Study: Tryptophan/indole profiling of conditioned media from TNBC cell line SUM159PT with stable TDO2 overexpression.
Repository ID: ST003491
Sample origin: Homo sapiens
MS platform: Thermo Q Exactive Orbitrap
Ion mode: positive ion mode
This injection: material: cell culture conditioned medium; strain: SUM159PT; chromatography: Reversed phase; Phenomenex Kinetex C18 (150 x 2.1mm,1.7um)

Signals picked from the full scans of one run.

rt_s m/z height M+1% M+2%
2 98.512 4.5e6 - -
2 102.034 2.9e6 - -
5 170.096 7.4e5 - -
6 83.060 5.3e6 - -
6 98.512 4.7e6 - -
6 76.039 1.2e6 - -
9 83.060 5.2e6 - -
9 113.964 2.9e6 - -
9 170.096 7.3e5 - -
9 83.060 5.7e6 - -
10 90.526 2.6e6 - -
12 83.060 5.7e6 - -
13 113.964 2.8e6 - -
15 90.526 1.8e6 - -
15 83.060 3.7e6 - -
16 83.060 5.0e6 - -
16 102.034 2.3e6 - -
16 170.096 7.5e5 - -
18 83.060 5.1e6 - -
21 83.060 4.2e6 - -
21 170.096 6.7e5 - -
23 83.060 5.5e6 - -
23 110.020 3.6e6 - -
23 98.512 4.0e6 - -
23 102.034 2.9e6 - -
23 90.526 2.8e6 - -
27 83.060 5.0e6 - -
27 110.020 3.3e6 0 -
32 90.526 3.5e6 - -
32 76.039 1.2e6 - -
32 158.961 1.1e6 - -
32 102.034 6.1e6 - -
32 73.531 1.2e6 - -
32 70.013 1.1e6 - -
33 89.507 5.6e6 - -
33 82.537 7.0e7 0 -
33 158.003 2.9e7 4 1
33 143.039 2.7e7 4 6
33 130.008 1.6e7 3 1
33 120.023 1.3e7 2 -
33 79.018 6.5e6 - -
33 148.018 6.5e6 - -
33 102.013 6.4e6 2 -
33 83.060 6.1e6 5 -
33 171.034 4.3e6 5 16
33 176.013 3.7e6 4 -
33 99.531 2.8e6 - -
33 84.960 1.7e6 - -
33 207.985 7.3e5 - -
33 94.045 8.2e7 0 -
33 151.035 4.8e7 3 13
33 123.040 4.5e7 3 12
33 102.034 4.2e7 0 2
33 90.526 4.0e7 - -
33 110.020 2.2e7 - -
33 167.013 2.1e7 4 1
33 98.512 2.1e7 - -
33 125.986 1.9e7 3 -
33 182.985 1.9e7 4 2
33 154.990 1.8e7 3 1
33 95.044 1.1e7 - -
33 89.507 1.1e7 - -
33 83.536 1.0e7 - -
33 141.959 1.0e7 3 -
33 94.546 9.6e6 - -
33 100.024 9.1e6 2 15
33 110.009 9.1e6 2 13
33 97.991 6.2e6 2 -
33 82.014 5.6e6 11 13
33 164.067 5.4e6 3 12
33 143.997 5.3e6 3 -
33 124.041 5.3e6 6 3
33 152.036 5.0e6 8 5
33 199.029 4.3e6 7 -
33 215.993 4.1e6 12 14
33 139.018 3.7e6 4 -
33 141.051 3.5e6 4 14
33 131.974 3.5e6 - -
33 102.535 3.2e6 - -
33 91.027 2.8e6 - -
33 159.969 2.8e6 3 -
33 74.531 2.4e6 - -
33 74.032 2.1e6 - -
33 192.061 2.0e6 8 13
33 247.943 1.8e6 - -
33 122.547 1.7e6 - -
33 110.522 1.6e6 - -
33 97.514 1.3e6 8 -
33 109.022 1.3e6 - -
33 208.039 1.2e6 - -
33 82.022 1.2e6 - -
33 95.545 1.0e6 - -
33 152.995 1.0e6 - -
33 74.033 9.7e5 - -
33 172.956 9.5e5 - -
33 180.990 9.3e5 - -
33 111.968 9.1e5 - -
33 243.988 8.8e5 - -
33 92.522 8.7e5 - -
33 170.096 8.1e5 - -
33 137.987 7.1e5 - -
33 88.509 6.7e5 - -
33 84.037 6.6e5 - -
33 138.995 6.0e5 - -
34 81.520 2.3e7 - -
34 113.964 2.3e7 2 -
34 128.019 1.4e7 2 12
34 83.037 7.9e6 - -
34 70.013 7.4e6 - -
34 83.039 3.3e6 - -
34 71.029 1.9e6 - -
34 99.014 1.1e6 - -
34 101.025 1.0e6 11 27
34 111.009 9.7e5 - -
34 116.002 8.0e5 - -
34 139.988 7.5e5 - -
34 90.008 6.4e5 - -
34 82.537 6.2e7 0 -
34 111.039 2.9e6 - -
34 94.547 2.8e6 - -
34 129.020 1.6e6 9 -
34 91.542 1.3e6 - -
34 265.015 1.2e6 27 33
34 255.938 1.2e6 15 11
34 118.035 1.2e6 10 12
34 231.970 1.1e6 - -
34 102.970 1.1e6 - -
34 169.046 1.0e6 13 10
34 271.916 1.0e6 - -
34 296.965 9.0e5 - -
34 88.023 8.8e5 - -
34 241.999 8.7e5 24 25
34 146.030 8.7e5 - -
34 139.963 6.1e5 - -
34 147.113 6.3e6 6 -
34 133.097 3.4e6 5 -
34 130.086 2.9e6 - -
34 116.070 1.7e6 - -
34 84.081 1.3e6 - -
34 239.966 1.1e6 - -
34 280.992 7.8e5 - -
35 156.077 3.7e6 - -
35 185.115 1.1e6 - -
35 288.921 2.1e6 - -
35 204.957 1.9e6 - -
35 220.934 1.8e6 - -
35 196.961 1.6e6 - -
35 304.894 1.2e6 - -
35 356.909 9.5e5 - -
35 224.956 9.4e5 - -
35 65.061 7.9e5 - -
35 236.906 7.1e5 - -
35 272.944 2.8e6 12 14
35 340.931 1.5e6 15 13
35 408.918 1.4e6 19 16
35 476.906 8.3e5 21 15
35 424.896 8.0e5 - -
35 544.893 7.6e5 22 -
35 372.881 7.2e5 - -
35 440.868 7.0e5 - -
36 191.076 1.8e6 6 -
36 177.061 1.6e6 - -
36 169.095 8.4e5 - -
36 327.051 7.6e5 - -
36 492.883 6.8e5 - -
36 612.881 6.4e5 23 18
36 313.035 6.2e5 - -
36 634.875 7.0e6 11 4
36 702.862 6.3e6 11 4
36 770.850 4.8e6 12 5
36 838.837 3.4e6 15 5
36 906.824 1.9e6 14 6
36 668.868 1.3e6 - -
36 736.856 1.0e6 - -
36 804.844 7.3e5 - -
36 974.812 6.5e5 - -
36 362.926 2.1e7 6 2
36 430.913 1.9e7 6 2
36 498.900 1.2e7 8 3
36 294.938 1.0e7 5 1
36 566.887 8.5e6 9 4
36 378.899 1.8e6 - -
36 446.887 1.6e6 8 -
36 514.874 1.0e6 - -
36 600.881 9.4e5 - -
36 423.044 8.9e5 - -
36 582.861 7.7e5 - -
36 559.019 7.5e5 - -
36 491.032 7.3e5 - -
36 650.849 6.5e5 - -
37 226.951 1.1e8 3 1
37 90.977 6.1e7 1 -
37 158.964 3.0e7 - -
37 242.925 7.2e6 3 6
37 355.057 1.8e6 9 -
37 287.070 1.4e6 - -
37 310.912 1.2e6 - -
37 106.950 9.2e5 - -
37 174.938 8.8e5 - -
37 758.981 8.3e5 - -
